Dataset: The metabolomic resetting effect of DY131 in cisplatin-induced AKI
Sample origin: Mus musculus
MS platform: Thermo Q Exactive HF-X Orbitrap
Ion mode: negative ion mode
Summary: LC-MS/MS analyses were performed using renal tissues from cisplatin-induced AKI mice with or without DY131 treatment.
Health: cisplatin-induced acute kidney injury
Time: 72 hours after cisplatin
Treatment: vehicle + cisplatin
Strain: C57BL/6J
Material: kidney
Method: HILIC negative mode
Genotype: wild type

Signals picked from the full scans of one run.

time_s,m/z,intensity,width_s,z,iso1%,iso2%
169,507.271,2.4e6,11,1,26,-
170,738.508,3.9e6,5,1,44,-
171,119.034,1.4e6,78,-,-,-
171,736.493,4.7e5,5,-,-,-
172,816.577,8.0e6,5,1,49,-
172,814.557,3.6e5,4,-,-,-
173,740.522,2.1e6,4,1,42,-
173,742.538,1.3e6,5,1,46,-
174,790.558,4.8e5,5,1,51,-
174,984.590,3.7e5,4,1,64,-
175,792.576,2.0e6,5,1,48,-
175,361.124,1.3e6,5,1,18,-
175,1000.622,4.0e5,6,1,60,-
175,135.049,3.1e5,7,-,-,-
175,243.062,8.2e7,5,1,9,-
175,303.083,6.0e6,6,1,12,-
175,110.024,5.5e6,5,-,-,-
175,111.019,5.2e6,8,-,-,-
175,487.131,4.1e6,5,1,18,-
175,200.056,2.5e6,5,-,-,-
175,306.057,2.1e6,5,-,-,-
175,152.034,1.7e6,4,-,-,-
175,140.034,1.4e6,5,-,-,-
175,714.506,1.3e6,4,1,39,24
175,328.078,1.2e6,6,1,11,-
175,204.066,7.3e5,13,-,-,-
175,122.023,6.4e5,6,-,-,-
175,82.029,5.2e5,5,-,-,-
175,958.578,4.6e5,4,-,-,-
175,181.071,4.4e5,4,-,-,-
175,331.077,4.1e5,4,-,-,-
175,976.623,3.9e5,5,1,55,-
176,211.108,4.6e5,17,-,-,-
177,217.002,1.4e6,9,1,8,-
177,555.272,3.3e5,4,-,-,-
177,325.065,3.1e5,5,-,-,-
178,245.077,2.1e6,4,1,11,-
178,201.024,4.4e5,11,-,-,-
178,723.479,4.4e5,6,2,91,-
178,208.028,4.0e5,22,-,-,-
178,305.098,3.2e5,4,-,-,-
179,279.039,1.4e7,6,1,10,29
179,198.113,6.0e5,8,-,-,-
179,511.303,3.7e5,3,-,-,-
181,507.271,7.8e5,4,-,-,-
181,283.050,5.6e5,5,-,-,-
181,768.532,3.0e5,8,-,-,-
182,200.129,1.9e6,4,-,-,-
182,226.012,1.1e6,11,-,-,-
182,483.273,6.8e5,4,-,-,-
182,99.007,5.8e5,18,-,-,-
182,228.009,3.7e5,12,-,-,-
182,792.529,3.1e5,6,-,-,-
183,112.050,2.3e6,6,-,-,-
183,228.993,7.9e5,6,-,-,-
184,326.110,3.4e5,7,-,-,-
184,135.030,1.6e8,6,1,6,-
185,171.007,1.6e7,6,1,5,32
185,92.024,4.3e6,6,-,-,-
185,226.995,2.6e6,13,-,-,-
185,142.997,1.1e6,18,-,-,-
185,150.024,4.5e5,5,-,-,-
186,302.066,3.8e7,6,1,11,33
186,166.017,1.7e7,13,1,5,4
186,94.924,1.3e6,15,-,-,-
186,148.027,1.0e6,7,-,-,-
186,108.901,6.3e5,15,-,-,-
186,208.985,5.9e5,13,-,-,-
186,130.888,3.5e5,12,-,-,-
187,152.001,1.3e7,9,1,3,5
187,134.046,7.6e6,11,-,-,-
187,229.047,3.5e6,4,-,-,-
187,213.016,2.0e6,11,-,-,-
187,92.927,1.7e6,15,-,-,-
187,270.170,1.4e6,5,-,-,-
187,231.045,1.1e6,5,-,-,-
187,170.023,8.1e5,10,-,-,-
187,215.013,7.6e5,12,-,-,-
187,110.898,5.0e5,14,-,-,-
187,148.863,3.4e5,14,-,-,-
188,144.869,9.5e5,15,-,-,-
188,146.866,9.4e5,14,-,-,-
188,272.186,6.8e5,5,-,-,-
188,128.891,3.8e5,14,-,-,-
190,214.107,5.2e5,5,-,-,-
191,140.975,6.3e5,6,-,-,-
191,87.971,3.0e5,5,-,-,-
193,173.985,1.7e6,5,-,-,-
193,196.027,1.4e6,3,-,-,-
193,222.026,9.9e5,4,-,-,-
193,129.996,6.4e5,12,-,-,-
194,221.029,1.0e6,5,-,-,-
194,186.113,8.3e5,6,1,10,-
194,117.018,8.1e5,4,-,-,-
194,329.190,6.7e5,4,1,20,-
194,228.993,6.1e5,6,-,-,-
195,184.097,1.3e6,5,1,8,-
195,135.970,9.5e5,25,-,-,-
196,205.028,3.6e5,14,-,-,-
197,117.054,1.1e6,4,-,-,-
